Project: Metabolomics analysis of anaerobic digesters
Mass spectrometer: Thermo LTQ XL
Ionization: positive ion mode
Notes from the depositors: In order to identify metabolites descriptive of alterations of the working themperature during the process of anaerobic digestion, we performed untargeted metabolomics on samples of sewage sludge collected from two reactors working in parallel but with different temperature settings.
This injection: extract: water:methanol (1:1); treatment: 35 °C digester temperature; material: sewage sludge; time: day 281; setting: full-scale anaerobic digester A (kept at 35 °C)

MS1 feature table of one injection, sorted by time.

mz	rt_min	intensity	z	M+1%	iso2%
96.921	17.35	1.3e4	-	-	-
302.305	17.35	1.1e4	-	-	-
114.091	17.36	2.1e4	-	-	-
325.069	17.39	1.4e4	-	-	-
262.981	17.39	1.3e4	-	-	-
391.284	17.41	1.5e4	-	-	-
82.970	17.41	1.3e4	-	-	-
182.947	17.41	1.0e4	-	-	-
204.944	17.41	8.7e3	-	-	-
200.042	17.41	8.1e3	-	-	-
158.996	17.42	1.6e5	-	-	-
306.264	17.42	1.1e4	-	-	-
60.057	17.42	1.1e4	-	-	-
172.152	17.42	8.2e3	-	-	-
98.975	17.44	1.7e4	-	-	-
146.099	17.44	1.3e4	-	-	-
165.050	17.44	9.3e3	-	-	-
391.224	17.44	8.6e3	-	-	-
146.093	17.45	1.7e4	-	-	-
183.975	17.45	1.2e4	-	-	-
273.166	17.45	9.0e3	-	-	-
287.116	17.47	9.8e4	-	-	-
144.981	17.47	4.4e4	-	-	-
81.987	17.47	3.8e4	-	-	-
105.042	17.48	1.2e4	-	-	-
168.122	17.51	9.6e3	-	-	-
261.047	17.51	8.8e3	-	-	-
474.973	17.52	9.5e3	-	-	-
164.107	17.54	8.7e4	-	-	-
286.118	17.54	3.5e4	-	-	-
274.274	17.54	1.1e4	-	-	-
406.202	17.54	8.0e3	-	-	-
98.975	17.55	1.8e4	-	-	-
219.036	17.55	1.3e4	-	-	-
164.140	17.55	1.3e4	-	-	-
139.991	17.55	9.1e3	-	-	-
101.071	17.57	4.0e4	-	-	-
167.963	17.57	3.2e4	-	-	-
200.042	17.57	9.6e3	-	-	-
185.974	17.57	9.2e3	-	-	-
200.029	17.57	8.1e3	-	-	-
140.001	17.58	3.9e5	-	-	-
200.019	17.58	2.5e4	-	-	-
105.042	17.58	1.9e4	-	-	-
61.047	17.58	1.3e4	-	-	-
200.028	17.58	1.0e4	-	-	-
163.132	17.58	9.4e3	-	-	-
165.109	17.60	2.5e5	-	-	-
87.091	17.60	1.9e4	-	-	-
114.892	17.60	9.2e3	-	-	-
104.992	17.64	2.2e4	-	-	-
164.122	17.64	9.3e3	-	-	-
80.993	17.64	9.1e3	-	-	-
112.895	17.69	2.3e4	-	-	-
131.162	17.69	1.4e4	-	-	-
256.952	17.69	1.3e4	-	-	-
411.321	17.69	1.0e4	-	-	-
191.022	17.69	8.0e3	-	-	-
158.986	17.70	2.1e4	-	-	-
326.067	17.70	1.5e4	-	-	-
104.107	17.72	1.9e4	-	-	-
155.154	17.72	1.2e4	-	-	-
193.143	17.72	1.1e4	-	-	-
182.947	17.72	8.3e3	-	-	-
146.094	17.73	1.6e4	-	-	-
180.950	17.73	1.5e4	-	-	-
81.520	17.73	9.7e3	-	-	-
227.001	17.73	8.5e3	-	-	-
168.122	17.75	1.1e4	-	-	-
87.091	17.78	1.7e4	-	-	-
414.953	17.78	1.5e4	-	-	-
114.091	17.78	1.2e4	-	-	-
124.095	17.78	1.2e4	-	-	-
109.075	17.78	8.8e3	-	-	-
302.305	17.79	1.0e4	-	-	-
306.263	17.81	1.1e4	-	-	-
165.050	17.82	9.1e3	-	-	-
255.989	17.82	8.1e3	-	-	-
118.086	17.84	2.8e4	-	-	-
150.094	17.84	1.4e4	-	-	-
151.096	17.84	1.3e4	-	-	-
117.113	17.84	1.2e4	-	-	-
59.062	17.84	1.1e4	-	-	-
182.947	17.84	1.1e4	-	-	-
219.036	17.84	9.0e3	-	-	-
480.279	17.84	8.7e3	-	-	-
164.107	17.85	9.4e4	-	-	-
200.026	17.85	2.9e4	-	-	-
146.980	17.85	2.3e4	-	-	-
105.042	17.85	1.9e4	-	-	-
240.015	17.85	1.0e4	-	-	-
163.132	17.85	9.8e3	-	-	-
194.692	17.85	9.5e3	-	-	-
567.328	17.85	8.9e3	-	-	-
358.367	17.85	8.3e3	-	-	-
261.131	17.85	8.1e3	-	-	-
286.119	17.87	3.0e4	-	-	-
455.347	17.87	1.8e4	-	-	-
166.113	17.87	1.6e4	-	-	-
286.106	17.87	1.4e4	-	-	-
321.957	17.87	1.2e4	-	-	-
183.061	17.87	1.1e4	-	-	-
377.006	17.87	9.7e3	-	-	-
217.104	17.87	9.5e3	-	-	-
182.991	17.87	9.2e3	-	-	-
316.001	17.88	1.5e4	-	-	-
165.115	17.88	1.4e4	-	-	-
507.326	17.88	1.2e4	-	-	-
146.099	17.91	1.1e4	-	-	-
104.992	17.93	1.8e4	-	-	-
96.921	17.93	1.1e4	-	-	-
140.001	17.94	4.0e5	1	3	-
124.094	17.94	2.4e4	-	-	-
87.091	17.94	1.4e4	-	-	-
118.086	17.96	1.7e4	-	-	-
286.108	17.96	1.7e4	-	-	-
262.981	17.96	8.2e3	-	-	-
277.477	17.96	7.8e3	-	-	-
166.114	17.97	2.0e4	-	-	-
182.031	17.97	1.7e4	-	-	-
158.985	17.97	1.2e4	-	-	-
354.941	17.99	2.4e4	-	-	-
80.993	17.99	1.3e4	-	-	-
114.892	18.00	8.1e3	-	-	-
77.071	18.02	1.9e4	-	-	-
287.116	18.03	9.8e4	-	-	-
105.042	18.03	1.5e4	-	-	-
183.975	18.03	9.7e3	-	-	-
195.122	18.05	8.1e3	-	-	-
165.109	18.06	2.4e5	-	-	-
193.143	18.06	1.1e4	-	-	-
261.130	18.08	8.9e3	-	-	-
172.152	18.08	8.8e3	-	-	-
567.328	18.08	8.8e3	-	-	-
98.975	18.09	1.5e4	-	-	-
212.086	18.09	8.2e3	-	-	-
358.011	18.09	8.2e3	-	-	-
164.099	18.11	1.4e4	-	-	-
168.122	18.12	9.6e3	-	-	-
158.996	18.13	1.3e5	-	-	-
81.987	18.13	3.8e4	-	-	-
98.975	18.13	1.9e4	-	-	-
326.067	18.13	1.5e4	-	-	-
289.113	18.13	1.1e4	-	-	-
288.116	18.15	1.4e4	-	-	-
165.109	18.18	2.0e5	-	-	-
164.140	18.18	1.1e4	-	-	-
167.110	18.19	1.0e4	-	-	-
117.113	18.21	1.1e4	-	-	-
479.279	18.22	1.5e4	-	-	-
164.096	18.22	1.1e4	-	-	-
164.123	18.22	1.1e4	-	-	-
306.263	18.22	9.3e3	-	-	-
204.141	18.24	1.7e4	-	-	-
326.067	18.24	1.4e4	-	-	-
105.042	18.24	1.4e4	-	-	-
256.949	18.24	8.0e3	-	-	-
140.001	18.25	3.4e5	-	-	-
165.109	18.25	2.5e5	-	-	-
101.070	18.25	5.7e4	-	-	-
164.079	18.27	1.4e4	-	-	-
164.100	18.27	1.4e4	-	-	-
288.118	18.27	1.2e4	-	-	-
155.154	18.27	1.1e4	-	-	-
267.171	18.27	9.4e3	-	-	-
181.028	18.28	3.4e5	-	-	-
112.895	18.28	1.8e4	-	-	-
286.107	18.28	1.7e4	-	-	-
164.140	18.28	1.3e4	-	-	-
185.974	18.28	8.5e3	-	-	-
74.096	18.30	1.5e5	-	-	-
158.996	18.30	1.1e5	-	-	-
164.117	18.30	2.5e4	-	-	-
199.001	18.30	1.5e4	-	-	-
262.981	18.30	9.2e3	-	-	-
414.320	18.31	1.9e4	-	-	-
268.102	18.33	1.5e4	-	-	-
140.001	18.34	3.6e5	-	-	-
98.975	18.34	1.3e4	-	-	-
182.947	18.34	8.8e3	-	-	-
182.991	18.34	8.3e3	-	-	-
185.021	18.34	7.9e3	-	-	-
112.895	18.36	1.6e4	-	-	-
104.992	18.37	1.6e4	-	-	-
274.273	18.37	8.5e3	-	-	-
164.120	18.39	1.3e4	-	-	-
146.094	18.39	9.9e3	-	-	-
165.109	18.40	2.1e5	-	-	-
164.106	18.40	7.2e4	-	-	-
164.079	18.40	1.1e4	-	-	-
330.336	18.40	1.0e4	-	-	-
81.044	18.42	8.7e3	-	-	-
167.110	18.42	8.1e3	-	-	-
158.985	18.43	1.2e4	-	-	-
480.279	18.43	9.2e3	-	-	-
286.118	18.45	3.0e4	-	-	-
112.895	18.45	2.0e4	-	-	-
325.072	18.45	1.7e4	-	-	-
146.099	18.45	1.5e4	-	-	-
141.005	18.45	1.1e4	-	-	-
